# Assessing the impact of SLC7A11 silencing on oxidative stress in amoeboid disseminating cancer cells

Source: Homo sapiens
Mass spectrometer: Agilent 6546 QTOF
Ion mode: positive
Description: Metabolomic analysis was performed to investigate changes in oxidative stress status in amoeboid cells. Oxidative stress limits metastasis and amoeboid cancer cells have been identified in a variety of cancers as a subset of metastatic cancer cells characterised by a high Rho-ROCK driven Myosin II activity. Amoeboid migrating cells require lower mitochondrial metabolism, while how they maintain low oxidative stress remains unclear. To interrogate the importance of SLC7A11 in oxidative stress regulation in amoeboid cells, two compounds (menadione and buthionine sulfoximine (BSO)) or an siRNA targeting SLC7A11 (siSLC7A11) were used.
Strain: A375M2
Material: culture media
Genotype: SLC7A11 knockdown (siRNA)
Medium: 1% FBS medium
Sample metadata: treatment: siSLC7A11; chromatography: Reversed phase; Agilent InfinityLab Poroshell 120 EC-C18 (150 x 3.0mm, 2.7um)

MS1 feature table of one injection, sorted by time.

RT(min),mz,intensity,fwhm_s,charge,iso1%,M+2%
11.19,318.138,3.5e4,5,-,-,-
11.19,273.087,2.4e4,13,-,-,-
11.19,197.006,2.2e4,14,2,25,-
11.19,393.006,2.0e4,14,1,28,-
11.19,399.023,1.2e4,10,-,-,-
11.19,374.032,7.6e3,9,-,-,-
11.19,149.986,7.0e3,14,-,-,-
11.19,1082.556,6.5e3,4,-,-,-
11.21,377.040,1.7e4,12,-,-,-
11.21,274.093,1.3e4,16,-,-,-
11.21,304.208,1.1e4,5,-,-,-
11.21,261.018,9.7e3,18,-,-,-
11.21,965.992,8.3e3,5,-,-,-
11.21,901.594,8.0e3,4,3,92,-
11.21,904.859,7.5e3,7,-,-,-
11.21,904.725,7.4e3,5,-,-,-
11.21,1043.910,6.5e3,6,-,-,-
11.21,1043.840,6.0e3,8,-,-,-
11.23,120.079,9.7e3,7,-,-,-
11.23,965.919,9.5e3,5,-,-,-
11.23,966.061,9.2e3,4,-,-,-
11.23,901.794,8.1e3,5,-,-,-
11.23,1043.682,7.3e3,5,-,-,-
11.23,969.350,7.0e3,4,-,-,-
11.23,969.410,6.6e3,4,-,-,-
11.23,1040.229,6.0e3,4,-,-,-
11.23,901.858,5.8e3,5,-,-,-
11.24,374.110,2.7e4,5,-,-,-
11.24,353.086,2.0e4,6,-,-,-
11.24,966.208,9.0e3,5,-,-,-
11.24,903.120,6.3e3,6,-,-,-
11.24,1040.135,5.8e3,4,-,-,-
11.26,112.020,2.8e4,5,-,-,-
11.26,235.104,2.4e4,6,-,-,-
11.26,199.081,1.8e4,4,-,-,-
11.26,162.089,1.6e4,5,-,-,-
11.26,567.020,1.5e4,5,-,-,-
11.26,291.112,1.5e4,6,-,-,-
11.26,145.076,1.4e4,10,-,-,-
11.26,213.097,1.3e4,4,-,-,-
11.26,142.030,1.3e4,4,-,-,-
11.26,273.051,1.2e4,4,-,-,-
11.26,229.130,1.2e4,4,-,-,-
11.26,239.076,1.2e4,4,-,-,-
11.26,397.075,1.1e4,4,-,-,-
11.26,113.105,8.4e3,4,-,-,-
11.26,329.058,8.2e3,4,-,-,-
11.26,352.128,7.9e3,4,-,-,-
11.26,172.040,6.4e3,4,-,-,-
11.28,231.146,3.6e4,5,-,-,-
11.28,661.226,3.2e4,4,-,-,-
11.28,257.087,2.9e4,6,-,-,-
11.28,292.096,2.6e4,5,-,-,-
11.28,146.061,2.5e4,6,-,-,-
11.28,220.040,2.4e4,5,-,-,-
11.28,104.051,2.3e4,6,-,-,-
11.28,159.089,2.3e4,4,-,-,-
11.28,391.066,2.0e4,5,-,-,-
11.28,194.078,2.0e4,5,-,-,-
11.28,194.061,1.9e4,5,-,-,-
11.28,111.090,1.9e4,4,-,-,-
11.28,102.036,1.9e4,5,-,-,-
11.28,203.079,1.8e4,6,-,-,-
11.28,202.030,1.7e4,5,-,-,-
11.28,235.071,1.7e4,5,-,-,-
11.28,307.107,1.6e4,5,-,-,-
11.28,176.068,1.4e4,5,-,-,-
11.28,192.045,1.4e4,4,-,-,-
11.28,178.084,1.3e4,4,-,-,-
11.28,103.053,1.3e4,6,-,-,-
11.28,130.064,1.2e4,7,-,-,-
11.28,137.040,1.1e4,4,-,-,-
11.28,230.138,1.1e4,4,-,-,-
11.28,218.045,1.1e4,4,-,-,-
11.28,139.085,1.1e4,4,-,-,-
11.28,234.109,1.0e4,5,-,-,-
11.28,158.056,8.2e3,4,-,-,-
11.28,913.191,6.9e3,7,-,-,-
11.28,257.125,6.8e3,4,-,-,-
11.28,289.097,6.8e3,4,-,-,-
11.28,117.064,6.6e3,4,-,-,-
11.29,1053.529,1.6e4,6,-,-,-
11.29,978.209,1.6e4,5,-,-,-
11.29,1053.454,1.5e4,5,-,-,-
11.29,978.280,1.5e4,7,-,-,-
11.29,913.129,1.4e4,6,-,-,-
11.29,978.065,1.4e4,3,-,-,-
11.29,1141.160,1.2e4,5,-,-,-
11.29,1053.376,1.1e4,4,-,-,-
11.29,1053.224,1.1e4,4,-,-,-
11.29,1053.607,1.0e4,6,-,-,-
11.29,1141.074,9.5e3,6,-,-,-
11.29,979.708,9.3e3,3,-,-,-
11.29,978.568,8.2e3,5,-,-,-
11.29,1140.996,8.0e3,7,-,-,-
11.29,914.532,5.7e3,6,-,-,-
11.31,284.136,2.5e4,6,-,-,-
11.31,330.141,1.9e4,4,-,-,-
11.31,978.352,1.5e4,5,-,-,-
11.31,978.422,1.3e4,6,-,-,-
11.31,132.079,1.1e4,7,-,-,-
11.31,1141.241,1.0e4,5,-,-,-
11.31,118.063,1.0e4,5,-,-,-
11.31,912.993,8.5e3,5,3,133,-
11.31,1369.194,7.1e3,5,-,-,-
11.31,1244.703,6.9e3,6,-,-,-
11.31,1244.625,6.0e3,7,-,-,-
11.33,144.079,6.8e3,5,-,-,-
11.54,330.141,2.4e4,6,-,-,-
11.54,132.079,2.0e4,6,-,-,-
11.54,103.053,1.8e4,6,-,-,-
11.54,158.082,1.3e4,5,-,-,-
11.54,144.079,1.1e4,5,-,-,-
11.54,126.053,9.8e3,5,-,-,-
11.54,117.056,9.7e3,5,-,-,-
11.54,104.048,8.8e3,4,-,-,-
11.56,352.122,2.1e4,5,-,-,-
11.56,130.063,1.8e4,5,-,-,-
11.56,146.058,1.6e4,6,-,-,-
11.56,146.094,1.0e4,5,-,-,-
11.66,745.941,9.4e3,6,-,-,-
11.66,877.284,8.8e3,6,-,-,-
11.66,828.491,8.6e3,6,-,-,-
11.66,1467.191,6.8e3,7,-,-,-
11.68,828.600,1.3e4,7,-,-,-
11.68,785.095,1.1e4,4,-,-,-
11.68,784.992,1.1e4,6,-,-,-
11.68,828.660,9.7e3,5,-,-,-
11.68,785.045,9.1e3,6,-,-,-
11.68,745.793,9.0e3,5,-,-,-
11.68,745.690,8.2e3,4,-,-,-
11.68,745.741,7.6e3,5,-,-,-
11.69,828.546,1.0e4,5,-,-,-
11.69,745.893,9.9e3,7,-,-,-
11.69,877.227,9.7e3,6,-,-,-
11.69,745.842,9.6e3,6,-,-,-
11.71,243.084,1.2e4,4,-,-,-
11.71,784.938,8.4e3,7,-,-,-
11.74,196.904,7.6e3,42,-,-,-
11.79,1490.429,6.5e3,7,-,-,-
11.79,835.601,6.4e3,6,-,-,-
11.84,1538.909,6.1e3,8,-,-,-
11.88,273.086,1.3e4,4,-,-,-
11.88,1535.978,6.3e3,8,-,-,-
11.91,1538.150,6.2e3,8,-,-,-
11.93,214.914,7.9e3,30,-,-,-
11.93,1537.461,5.9e3,10,-,-,-
11.96,1570.026,6.0e3,18,-,-,-
12.03,130.063,3.9e4,7,-,-,-
12.03,104.048,3.6e4,5,-,-,-
12.03,146.094,3.1e4,6,-,-,-
12.03,117.055,2.6e4,5,-,-,-
12.03,335.093,2.2e4,7,-,-,-
12.03,129.067,1.7e4,6,-,-,-
12.03,107.047,1.2e4,6,-,-,-
12.03,217.129,1.1e4,4,-,-,-
12.03,505.037,9.5e3,4,-,-,-
12.03,131.047,7.8e3,4,-,-,-
12.04,126.053,3.6e4,7,-,-,-
12.04,172.073,1.6e4,5,-,-,-
12.04,203.114,1.1e4,5,-,-,-
12.18,331.204,6.3e3,8,-,-,-
12.31,399.193,9.6e3,4,-,-,-
12.48,274.087,8.2e3,16,-,-,-
12.49,201.066,8.3e3,6,-,-,-
12.51,663.170,3.4e4,7,1,31,13
12.51,482.155,2.4e4,8,1,29,-
12.51,307.095,2.1e4,7,-,-,-
12.51,657.224,1.4e4,25,-,-,-
12.83,482.155,3.4e4,6,1,25,-
12.83,307.095,2.1e4,6,-,-,-
12.83,563.153,6.6e3,4,-,-,-
12.83,404.120,6.0e3,4,-,-,-
12.86,1429.027,7.0e3,10,3,169,-
12.88,1069.278,3.3e4,6,2,128,-
12.88,1222.750,3.2e4,6,-,-,-
12.88,1221.893,3.0e4,7,1,35,-
12.88,950.696,2.3e4,5,3,87,-
12.88,1222.893,2.1e4,7,-,-,-
12.88,1070.034,2.0e4,7,-,-,-
12.88,1221.747,1.8e4,6,-,-,-
12.88,951.143,1.7e4,6,-,-,-
12.88,1225.603,1.5e4,6,-,-,-
12.88,1072.276,1.4e4,6,-,-,-
12.88,1072.404,1.3e4,7,-,-,-
12.88,950.586,1.3e4,6,3,200,-
12.88,1225.742,1.3e4,5,-,-,-
12.88,1225.760,1.2e4,6,-,-,-
12.88,1072.155,1.1e4,4,2,86,-
12.88,1227.747,1.0e4,8,-,-,-
12.88,1225.187,9.9e3,4,-,-,-
12.88,1227.590,9.6e3,8,-,-,-
12.88,1227.885,9.4e3,7,-,-,-
12.88,1228.035,9.2e3,6,-,-,-
12.88,1225.881,9.1e3,6,-,-,-
12.88,1425.210,9.0e3,7,3,322,-
12.88,1429.559,8.6e3,7,-,-,-
12.88,1227.457,7.8e3,5,-,-,-
12.88,1074.529,7.8e3,6,-,-,-
12.88,1432.363,7.7e3,8,2,99,-
